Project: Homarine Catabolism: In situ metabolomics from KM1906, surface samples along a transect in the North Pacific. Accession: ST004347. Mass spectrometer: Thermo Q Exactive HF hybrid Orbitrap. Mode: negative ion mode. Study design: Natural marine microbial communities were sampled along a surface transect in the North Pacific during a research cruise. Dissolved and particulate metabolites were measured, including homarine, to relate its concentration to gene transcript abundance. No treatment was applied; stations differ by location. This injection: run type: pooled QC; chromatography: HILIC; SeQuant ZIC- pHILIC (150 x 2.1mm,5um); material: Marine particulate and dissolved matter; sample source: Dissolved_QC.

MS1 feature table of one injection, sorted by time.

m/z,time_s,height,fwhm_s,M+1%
157.051,583,1.1e5,11,-
133.051,583,1.1e5,4,-
122.035,583,8.5e4,6,-
147.067,583,7.8e4,9,-
136.051,583,7.6e4,13,-
90.009,583,5.9e4,7,-
294.889,583,5.7e4,34,-
335.902,583,5.0e4,17,-
269.249,583,4.5e4,17,-
357.960,583,4.3e4,12,-
350.861,583,4.2e4,11,-
414.877,583,4.1e4,7,-
150.066,584,9.7e4,24,-
206.046,584,7.0e4,26,-
420.855,584,5.9e4,11,-
154.087,584,4.5e4,8,-
215.083,584,3.8e4,11,-
173.081,586,1.8e5,63,-
118.926,586,6.0e4,30,-
458.840,586,4.4e4,23,-
95.975,587,2.5e5,44,-
78.966,587,1.1e5,5,-
474.287,587,4.8e4,9,-
169.098,587,4.6e4,13,-
176.929,587,3.8e4,12,-
198.954,588,6.4e4,59,-
61.116,588,4.2e4,8,-
190.991,589,1.0e5,22,-
133.013,590,5.3e4,19,-
152.035,591,7.9e4,36,-
88.987,591,4.0e4,9,-
157.086,592,6.2e4,33,-
117.928,594,1.7e5,198,-
92.049,595,1.7e5,161,-
256.915,595,5.2e4,20,-
135.035,595,4.6e4,12,-
269.942,596,6.3e4,14,-
276.932,596,5.3e4,18,-
458.840,596,5.2e4,9,-
93.017,596,4.6e4,24,-
